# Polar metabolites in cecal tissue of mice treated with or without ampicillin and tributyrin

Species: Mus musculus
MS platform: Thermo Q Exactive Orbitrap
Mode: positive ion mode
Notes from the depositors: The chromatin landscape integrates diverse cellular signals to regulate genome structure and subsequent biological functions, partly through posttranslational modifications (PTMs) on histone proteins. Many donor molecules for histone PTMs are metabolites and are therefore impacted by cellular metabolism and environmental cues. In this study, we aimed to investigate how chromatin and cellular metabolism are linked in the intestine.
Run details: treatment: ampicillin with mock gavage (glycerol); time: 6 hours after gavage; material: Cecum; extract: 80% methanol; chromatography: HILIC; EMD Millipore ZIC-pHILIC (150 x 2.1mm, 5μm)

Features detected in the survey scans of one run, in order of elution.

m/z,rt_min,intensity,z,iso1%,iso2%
809.651,3.95,5.5e4,-,-,-
260.131,3.98,1.3e5,1,11,-
210.087,3.98,7.8e4,-,-,-
149.023,3.98,4.2e4,-,-,-
476.373,3.98,4.3e4,-,-,-
147.076,4.01,1.2e5,-,-,-
60.056,4.01,4.2e4,-,-,-
653.549,4.02,9.8e4,-,-,-
871.567,4.02,6.1e4,-,-,-
649.518,4.02,4.6e4,-,-,-
733.610,4.02,4.6e4,-,-,-
652.536,4.05,1.1e5,-,-,-
676.546,4.05,9.8e4,-,-,-
585.523,4.05,8.3e4,-,-,-
531.273,4.05,7.8e4,-,-,-
785.649,4.05,7.2e4,-,-,-
475.325,4.05,5.7e4,-,-,-
864.645,4.05,4.3e4,-,-,-
626.521,4.08,4.2e5,-,-,-
689.558,4.08,1.3e5,-,-,-
717.589,4.08,4.5e4,-,-,-
600.506,4.11,5.2e5,-,-,-
702.563,4.11,1.8e5,-,-,-
613.518,4.11,6.9e4,1,50,-
276.138,4.13,1.8e5,1,11,-
110.060,4.13,5.4e4,-,-,-
278.211,4.13,4.2e4,-,-,-
623.502,4.14,4.0e5,1,43,-
651.534,4.14,2.3e5,-,-,-
845.552,4.14,5.7e4,-,-,-
594.376,4.14,4.9e4,-,-,-
664.455,4.14,4.5e4,-,-,-
89.071,4.16,1.4e5,-,-,-
629.547,4.17,4.5e5,-,-,-
862.550,4.17,1.4e5,-,-,-
857.515,4.17,1.3e5,-,-,-
655.564,4.17,6.2e4,-,-,-
456.404,4.17,5.6e4,-,-,-
654.552,4.17,4.4e4,-,-,-
597.487,4.20,3.2e5,1,38,-
675.542,4.20,2.2e5,-,-,-
874.543,4.20,1.6e5,1,34,-
732.608,4.20,1.1e5,-,-,-
589.518,4.20,8.0e4,-,-,-
299.149,4.23,6.5e4,-,-,-
859.531,4.23,4.5e5,1,54,-
833.516,4.23,4.4e4,-,-,-
335.022,4.26,1.4e5,-,-,-
235.913,4.26,5.5e4,-,-,-
313.176,4.26,5.1e4,-,-,-
861.546,4.26,2.8e5,-,-,-
690.562,4.26,5.5e4,-,-,-
184.060,4.29,4.9e5,1,8,-
233.915,4.29,6.7e4,-,-,-
863.562,4.29,3.1e5,1,58,-
630.553,4.29,1.7e5,-,-,-
834.527,4.29,9.2e4,-,-,-
455.392,4.29,7.0e4,-,-,-
606.448,4.29,6.8e4,-,-,-
577.373,4.29,5.3e4,-,-,-
778.537,4.29,5.1e4,1,49,-
594.448,4.29,4.4e4,-,-,-
190.053,4.32,5.7e4,-,-,-
144.927,4.32,4.5e4,-,-,-
573.487,4.32,1.4e5,1,46,-
277.199,4.35,5.1e4,-,-,-
160.901,4.35,4.6e4,-,-,-
835.532,4.35,5.7e5,-,-,-
454.389,4.35,2.0e5,-,-,-
811.531,4.35,8.8e4,-,-,-
858.520,4.35,8.5e4,-,-,-
808.510,4.35,7.0e4,-,-,-
482.405,4.35,5.5e4,-,-,-
586.273,4.35,4.1e4,-,-,-
840.573,4.38,4.3e5,1,58,20
854.571,4.38,3.5e5,1,43,17
850.543,4.38,7.2e4,1,54,-
866.582,4.38,5.9e4,1,65,-
476.373,4.38,4.5e4,-,-,-
565.566,4.38,4.1e4,-,-,-
550.490,4.41,4.8e4,-,-,-
204.105,4.44,1.1e5,1,13,-
585.270,4.44,1.3e5,-,-,-
809.518,4.44,6.1e4,-,-,-
475.325,4.44,6.0e4,-,-,-
491.299,4.44,5.4e4,-,-,-
234.133,4.47,8.3e4,-,-,-
72.980,4.47,7.1e4,-,-,-
382.143,4.47,6.7e4,-,-,-
810.527,4.48,1.8e5,-,-,-
549.487,4.48,9.9e4,-,-,-
816.568,4.48,8.9e4,-,-,-
592.469,4.48,7.1e4,-,-,-
579.525,4.48,6.3e4,-,-,-
717.556,4.48,5.8e4,-,-,-
826.543,4.48,5.0e4,-,-,-
798.533,4.48,4.1e4,-,-,-
580.433,4.51,2.6e5,1,35,-
578.417,4.51,1.0e5,-,-,-
720.574,4.51,8.0e4,-,-,-
814.555,4.54,4.6e5,-,-,-
721.584,4.54,2.6e5,-,-,-
786.526,4.54,1.5e5,-,-,-
844.604,4.54,4.9e4,1,80,-
474.357,4.54,4.3e4,-,-,-
817.576,4.54,4.2e4,-,-,-
208.154,4.56,6.5e4,-,-,-
428.374,4.59,2.7e5,1,28,6
139.112,4.59,1.3e5,-,-,-
260.131,4.59,1.3e5,1,13,-
73.076,4.59,5.4e4,-,-,-
452.373,4.60,3.8e5,1,33,-
722.587,4.60,1.2e5,-,-,-
96.044,4.62,7.5e4,-,-,-
450.358,4.63,2.1e5,-,-,-
763.530,4.63,1.3e5,-,-,-
496.272,4.63,6.8e4,-,-,-
102.091,4.65,1.7e5,-,-,-
258.116,4.65,6.0e4,-,-,-
552.402,4.66,3.5e5,1,27,-
796.522,4.66,4.3e4,-,-,-
122.027,4.68,2.0e5,-,-,-
94.065,4.68,4.6e4,-,-,-
572.370,4.69,1.0e5,-,-,-
606.553,4.69,8.8e4,-,-,-
507.362,4.69,6.9e4,-,-,-
862.630,4.69,5.2e4,-,-,-
622.394,4.69,5.1e4,-,-,-
124.087,4.72,3.4e5,1,6,-
206.139,4.72,1.6e5,-,-,-
126.022,4.72,1.3e5,-,-,-
282.137,4.72,8.7e4,-,-,-
264.126,4.72,5.5e4,-,-,-
122.096,4.72,5.1e4,-,-,-
244.100,4.72,5.0e4,-,-,-
598.431,4.72,5.8e5,1,38,-
446.326,4.72,3.6e5,1,25,-
449.345,4.72,3.2e5,-,-,-
550.386,4.72,3.0e5,1,43,-
190.144,4.75,2.5e5,1,10,-
331.205,4.75,1.8e5,1,24,-
125.107,4.75,6.8e4,-,-,-
187.144,4.75,5.1e4,-,-,-
371.326,4.75,4.6e4,-,-,-
108.081,4.75,4.6e4,-,-,-
464.282,4.75,3.9e5,1,30,-
538.386,4.75,3.6e5,-,-,-
517.331,4.75,3.2e5,-,-,-
548.371,4.75,3.2e5,1,29,-
562.327,4.75,1.8e5,-,-,-
548.406,4.75,1.2e5,-,-,-
500.304,4.75,1.2e5,-,-,-
538.422,4.75,8.1e4,-,-,-
792.590,4.75,6.9e4,-,-,-
60.044,4.78,5.6e5,-,-,-
64.016,4.78,2.1e5,-,-,-
422.326,4.78,1.4e5,1,28,-
245.186,4.78,7.8e4,-,-,-
250.111,4.78,6.8e4,-,-,-
74.071,4.78,5.8e4,-,-,-
183.113,4.78,4.7e4,-,-,-
534.295,4.78,2.9e5,-,-,-
506.360,4.78,2.8e5,-,-,-
556.329,4.78,2.2e5,-,-,-
495.364,4.78,1.6e5,-,-,-
479.334,4.78,1.4e5,-,-,-
370.295,4.81,6.2e5,1,26,-
125.071,4.81,3.6e5,-,-,-
396.311,4.81,3.6e5,1,27,-
124.052,4.81,3.2e5,-,-,-
240.102,4.81,3.0e5,-,-,-
97.039,4.81,2.0e5,-,-,-
343.295,4.81,1.9e5,-,-,-
386.326,4.81,1.6e5,1,23,-
113.071,4.81,1.3e5,-,-,-
394.295,4.81,1.3e5,-,-,-
220.100,4.81,1.2e5,-,-,-
348.274,4.81,5.6e4,-,-,-
79.041,4.81,5.1e4,-,-,-
216.069,4.81,5.0e4,-,-,-
162.112,4.81,4.5e4,-,-,-
333.263,4.81,4.4e4,-,-,-
518.322,4.81,6.3e5,1,33,-
508.340,4.81,5.6e5,1,33,-
468.368,4.81,2.9e5,-,-,-
531.309,4.81,2.4e5,-,-,-
470.383,4.81,1.9e5,-,-,-
492.345,4.81,1.6e5,-,-,-
344.279,4.83,4.9e5,1,23,-
161.092,4.83,3.0e5,-,-,-
416.337,4.83,2.8e5,1,28,-
230.175,4.83,2.5e5,-,-,-
368.279,4.83,2.4e5,-,-,-
206.084,4.83,2.3e5,1,11,-
148.097,4.83,2.1e5,-,-,-
247.166,4.83,2.0e5,-,-,-
318.300,4.83,1.8e5,1,31,-
302.196,4.83,1.7e5,-,-,-
212.164,4.83,1.6e5,-,-,-
231.170,4.83,1.6e5,-,-,-
222.091,4.83,1.6e5,-,-,-
414.321,4.83,1.4e5,-,-,-
150.058,4.83,1.2e5,-,-,-
342.264,4.83,1.1e5,-,-,-
105.110,4.83,1.1e5,-,-,-
164.082,4.83,9.3e4,-,-,-
144.065,4.83,8.2e4,-,-,-
243.099,4.83,6.8e4,-,-,-
316.115,4.83,6.2e4,-,-,-
154.086,4.83,6.2e4,-,-,-
358.295,4.83,6.1e4,-,-,-
200.074,4.83,5.7e4,-,-,-
360.362,4.83,5.4e4,-,-,-
183.101,4.83,5.4e4,-,-,-
412.305,4.83,5.1e4,-,-,-
201.112,4.83,4.7e4,-,-,-
353.174,4.83,4.5e4,-,-,-
353.232,4.83,4.5e4,-,-,-
132.011,4.83,4.4e4,-,-,-
205.097,4.83,4.3e4,-,-,-
288.126,4.83,4.2e4,-,-,-
462.266,4.84,6.1e5,-,-,-
510.392,4.84,5.6e5,1,24,-
462.297,4.84,5.4e5,-,-,-
494.361,4.84,4.7e5,-,-,-
550.277,4.84,4.5e5,1,24,-
515.315,4.84,3.4e5,1,31,-
481.400,4.84,3.1e5,-,-,-
476.276,4.84,2.7e5,-,-,-
506.325,4.84,2.2e5,-,-,-
536.371,4.84,1.9e5,-,-,-
694.463,4.84,1.8e5,-,-,-
767.576,4.84,1.4e5,-,-,-
574.278,4.84,1.2e5,-,-,-
552.329,4.84,8.9e4,-,-,-
314.232,4.86,3.1e5,1,22,-
115.050,4.86,2.7e5,-,-,-
316.248,4.86,2.7e5,-,-,-
154.050,4.86,2.7e5,-,-,-
330.264,4.86,2.5e5,1,24,-
258.243,4.86,2.1e5,-,-,-
332.331,4.86,2.0e5,1,25,-
136.039,4.86,1.6e5,-,-,-
388.305,4.86,1.2e5,-,-,-
177.066,4.86,1.2e5,-,-,-
102.055,4.86,1.2e5,-,-,-
84.044,4.86,1.0e5,-,-,-
386.290,4.86,1.0e5,-,-,-
246.133,4.86,9.4e4,-,-,-
176.128,4.86,8.8e4,-,-,-
160.043,4.86,7.3e4,-,-,-
362.253,4.86,6.6e4,-,-,-
97.076,4.86,6.1e4,-,-,-
169.097,4.86,5.4e4,-,-,-
130.050,4.86,5.4e4,-,-,-
666.433,4.87,5.0e5,-,-,-
753.447,4.87,3.6e5,1,44,-
605.549,4.87,2.8e5,1,36,-
647.508,4.87,2.3e5,1,29,-
471.281,4.87,1.7e5,-,-,-
781.478,4.87,1.6e5,-,-,-
810.528,4.87,1.6e5,-,-,-
786.528,4.87,1.6e5,-,-,-
638.401,4.87,1.5e5,-,-,-
599.318,4.87,1.3e5,-,-,-
629.549,4.87,1.0e5,-,-,-
771.607,4.87,9.5e4,-,-,-
650.402,4.87,7.2e4,-,-,-
170.092,4.89,2.8e5,1,10,-
204.069,4.89,1.4e5,-,-,-
72.980,4.89,1.1e5,-,-,-
384.274,4.89,1.0e5,-,-,-
157.097,4.89,4.3e4,-,-,-
762.527,4.90,5.1e5,1,40,19
815.560,4.90,2.4e5,1,40,16
841.576,4.90,1.8e5,1,42,-
463.270,4.90,1.1e5,-,-,-
610.370,4.90,1.1e5,-,-,-
608.464,4.90,9.6e4,-,-,-
796.583,4.90,7.2e4,-,-,-
326.125,4.92,2.8e5,-,-,-
216.159,4.92,2.5e5,1,13,-
198.149,4.92,2.4e5,1,12,-
196.076,4.92,1.7e5,-,-,-
304.300,4.92,9.9e4,1,23,-
284.331,4.92,5.2e4,-,-,-
250.128,4.92,5.1e4,-,-,-
186.058,4.92,5.1e4,-,-,-
306.181,4.92,5.1e4,-,-,-
228.268,4.92,5.0e4,-,-,-
199.107,4.92,4.6e4,-,-,-
312.217,4.92,4.2e4,-,-,-
415.211,4.92,4.2e4,-,-,-
813.682,4.93,1.3e5,1,76,-
747.607,4.93,1.3e5,-,-,-
837.616,4.93,1.0e5,-,-,-
735.571,4.93,9.7e4,-,-,-
509.184,4.93,9.0e4,-,-,-
718.573,4.93,8.1e4,-,-,-
562.427,4.93,7.2e4,-,-,-
780.587,4.93,7.2e4,-,-,-
566.453,4.93,7.0e4,-,-,-
719.539,4.93,6.7e4,-,-,-
811.530,4.93,6.5e4,-,-,-
812.668,4.93,6.3e4,-,-,-
706.587,4.93,5.5e4,-,-,-
785.649,4.93,4.7e4,-,-,-
127.050,4.95,2.1e5,-,-,-
87.055,4.95,8.6e4,-,-,-
187.096,4.95,7.8e4,-,-,-
284.294,4.95,6.4e4,-,-,-
188.092,4.95,4.4e4,-,-,-
286.310,4.95,4.3e4,-,-,-
296.099,4.95,4.2e4,-,-,-
690.506,4.96,1.7e5,-,-,-
506.348,4.96,1.5e5,-,-,-
534.380,4.96,1.0e5,-,-,-
814.629,4.96,1.0e5,1,47,-
692.521,4.96,8.5e4,-,-,-
594.485,4.96,5.2e4,-,-,-
755.576,4.96,4.7e4,-,-,-
600.506,4.96,4.6e4,-,-,-
748.576,4.96,4.3e4,-,-,-
235.119,4.99,3.4e5,1,13,-
126.055,4.99,1.1e5,-,-,-
168.102,4.99,6.1e4,-,-,-
832.583,4.99,1.4e5,-,-,-
794.604,4.99,1.4e5,1,60,-
772.619,4.99,1.2e5,-,-,-
700.526,4.99,9.1e4,-,-,-
743.576,4.99,8.5e4,-,-,-
714.506,4.99,5.4e4,-,-,-
597.332,4.99,4.7e4,-,-,-
842.661,4.99,4.6e4,-,-,-
154.097,5.02,5.9e4,-,-,-
718.536,5.02,1.5e5,-,-,-
749.530,5.02,1.2e5,-,-,-
776.556,5.02,9.6e4,-,-,-
839.633,5.02,8.0e4,-,-,-
72.980,5.05,6.3e4,-,-,-
655.334,5.05,1.1e5,-,-,-
743.540,5.05,7.3e4,-,-,-
691.509,5.05,7.2e4,-,-,-
741.525,5.05,6.5e4,-,-,-
730.571,5.05,5.9e4,-,-,-
729.589,5.05,5.2e4,-,-,-
537.535,5.05,4.5e4,-,-,-
116.070,5.08,5.6e5,1,6,-
176.092,5.08,4.3e4,-,-,-
729.560,5.08,5.8e4,-,-,-
106.086,5.11,3.7e5,1,5,-
288.217,5.11,1.4e5,-,-,-
637.304,5.11,1.2e5,-,-,-
774.540,5.11,7.5e4,1,60,-
765.525,5.11,4.8e4,-,-,-
193.108,5.14,4.7e4,-,-,-
663.453,5.14,6.8e4,1,54,-
777.560,5.14,4.7e4,-,-,-
132.077,5.17,6.0e4,-,-,-
764.557,5.18,4.6e4,-,-,-
166.097,5.20,4.2e4,-,-,-
767.540,5.21,5.9e4,-,-,-
723.515,5.24,4.2e4,-,-,-
638.334,5.36,5.8e4,-,-,-
204.123,5.42,1.3e5,-,-,-
103.050,5.42,6.0e4,-,-,-
621.304,5.43,1.5e5,1,35,-
623.317,5.43,7.5e4,-,-,-
245.138,5.45,6.8e4,-,-,-
280.175,5.45,4.1e4,-,-,-
601.334,5.46,3.2e5,-,-,-
603.292,5.46,1.7e5,1,33,-
75.055,5.48,4.2e4,-,-,-
605.308,5.49,5.2e4,-,-,-
250.093,5.51,4.8e5,1,11,-
368.043,5.51,2.2e5,1,14,-
271.060,5.51,2.0e5,1,15,-
583.323,5.52,4.1e5,1,31,-
599.319,5.52,1.9e5,1,38,-
602.337,5.52,1.1e5,-,-,-
450.269,5.52,6.1e4,-,-,-
151.061,5.54,7.3e4,-,-,-
581.308,5.55,2.4e5,1,27,-
667.296,5.55,9.4e4,1,45,-
619.286,5.55,5.3e4,-,-,-
614.329,5.55,5.2e4,1,39,-
117.054,5.57,6.7e4,-,-,-
407.238,5.57,4.9e4,-,-,-
71.049,5.57,4.2e4,-,-,-
792.591,5.58,6.0e4,-,-,-
160.042,5.61,1.4e5,-,-,-
235.117,5.61,9.4e4,-,-,-
217.154,5.61,7.5e4,-,-,-
181.053,5.61,7.3e4,-,-,-
217.107,5.61,6.4e4,-,-,-
252.144,5.61,5.0e4,-,-,-
190.053,5.61,5.0e4,-,-,-
200.128,5.61,4.1e4,-,-,-
579.292,5.61,3.6e5,1,33,-
597.303,5.61,3.3e5,1,28,-
